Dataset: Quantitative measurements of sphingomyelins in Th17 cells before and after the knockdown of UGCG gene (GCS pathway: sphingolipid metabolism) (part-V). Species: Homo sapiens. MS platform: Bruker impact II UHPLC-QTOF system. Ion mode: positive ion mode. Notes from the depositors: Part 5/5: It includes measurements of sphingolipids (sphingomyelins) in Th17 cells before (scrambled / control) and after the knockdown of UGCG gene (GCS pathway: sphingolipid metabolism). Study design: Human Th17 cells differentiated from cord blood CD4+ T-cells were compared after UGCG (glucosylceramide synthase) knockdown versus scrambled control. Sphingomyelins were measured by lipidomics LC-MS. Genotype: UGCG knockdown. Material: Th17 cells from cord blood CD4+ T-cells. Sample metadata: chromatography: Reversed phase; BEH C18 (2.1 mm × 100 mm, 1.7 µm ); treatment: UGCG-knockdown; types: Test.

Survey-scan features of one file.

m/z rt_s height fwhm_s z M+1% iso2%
739.569 366 2.9e4 4 - - -
740.564 366 1.5e4 5 1 40 -
755.543 366 1.4e4 4 - - -
717.588 367 4.0e5 5 - - -
718.578 367 2.1e5 8 - - -
792.551 368 2.0e4 4 1 49 -
783.425 368 7.9e3 5 - - -
663.451 368 1.5e6 4 1 45 11
701.407 368 3.6e5 5 1 46 17
766.399 368 2.3e5 5 1 49 53
721.504 368 1.5e5 5 1 56 16
685.433 368 1.2e5 5 1 48 11
736.540 368 8.1e4 4 1 52 15
820.597 368 3.2e4 5 1 56 19
708.508 368 2.5e4 4 1 51 12
1030.697 368 1.7e4 5 1 66 30
607.389 368 1.5e4 4 1 45 12
742.399 369 1.4e4 5 1 51 56
680.477 369 1.3e4 4 1 47 17
1363.838 369 7.5e3 4 1 85 49
674.509 370 4.2e4 4 1 44 -
744.587 370 3.2e4 5 1 46 -
719.578 371 7.9e4 9 1 26 -
810.597 371 4.1e4 5 1 47 -
756.529 372 7.8e3 4 - - -
553.367 372 2.4e4 4 1 35 14
537.393 372 1.5e4 4 1 36 9
668.616 372 1.2e4 4 1 40 11
790.770 372 8.0e3 5 1 75 -
515.411 373 1.8e4 4 1 41 10
577.333 373 1.4e4 4 1 34 53
532.438 373 7.3e3 4 1 37 -
700.525 373 2.3e4 5 1 44 15
629.548 374 2.1e4 5 1 48 12
770.603 374 1.5e4 5 1 55 17
890.490 374 8.4e3 6 1 51 -
786.598 375 5.6e5 6 1 49 13
848.519 375 2.1e4 6 1 49 -
934.511 375 1.0e4 6 1 52 24
760.583 375 3.1e6 5 1 46 12
782.564 375 2.6e5 5 1 47 12
798.538 375 1.9e5 5 1 45 18
822.504 375 9.4e4 5 1 47 52
808.580 375 5.1e4 6 1 50 -
824.550 375 3.9e4 7 1 50 21
850.551 375 3.0e4 5 1 50 15
918.537 375 1.8e4 6 1 48 14
866.525 375 9.8e3 5 1 68 29
783.068 375 8.8e3 4 1 22 -
876.566 375 6.3e3 6 1 49 13
760.793 376 8.9e3 4 1 18 -
770.060 376 8.3e3 4 1 21 -
734.567 376 1.8e6 4 1 44 11
756.549 376 1.6e5 4 1 45 12
772.523 376 1.1e5 5 1 44 16
796.489 376 3.1e4 5 1 46 56
794.567 376 2.3e4 5 1 62 19
840.511 376 6.7e3 4 1 56 31
892.523 377 1.3e4 5 1 50 20
908.495 377 7.0e3 5 1 50 29
726.541 377 3.7e4 4 1 45 12
768.551 378 2.4e5 4 1 49 -
790.533 378 2.2e4 4 1 50 -
735.456 378 1.2e4 4 1 47 55
695.516 379 6.8e4 4 1 50 19
711.490 379 4.4e4 4 1 50 25
520.507 379 3.6e4 4 1 34 8
538.517 379 1.3e4 4 1 37 9
560.499 379 2.2e4 4 1 38 10
576.473 379 2.1e4 5 1 38 14
706.573 380 7.5e3 5 1 42 13
731.603 381 1.0e5 5 1 46 12
603.536 382 6.8e3 6 1 49 -
744.551 382 2.2e5 6 1 45 12
752.556 382 6.7e4 4 1 48 14
766.533 382 2.0e4 7 1 46 -
887.558 382 6.0e3 5 1 55 32
605.548 383 6.6e4 5 1 44 10
834.595 383 6.0e3 4 1 57 -
718.535 383 4.0e5 4 1 45 11
782.376 383 2.7e5 4 1 49 58
679.428 383 8.8e4 4 1 44 14
812.613 383 5.5e4 5 1 49 14
740.517 383 3.5e4 4 1 44 14
717.384 383 2.6e4 4 1 44 22
758.376 383 1.9e4 4 1 45 58
623.366 383 1.7e4 4 1 44 11
741.350 383 1.6e4 4 1 45 55
577.517 383 1.2e4 4 1 41 -
579.531 383 8.7e3 4 1 40 -
762.502 383 7.1e3 3 1 50 -
550.626 383 6.8e3 5 1 42 -
756.491 383 5.9e3 5 1 43 19
692.520 384 3.2e4 4 1 44 12
748.582 384 3.0e4 5 1 47 12
631.563 384 2.1e4 6 1 44 11
684.200 384 1.4e5 4 1 63 50
369.350 385 3.3e4 6 1 31 -
726.541 386 2.0e4 4 1 47 -
778.571 388 6.5e3 5 1 46 17
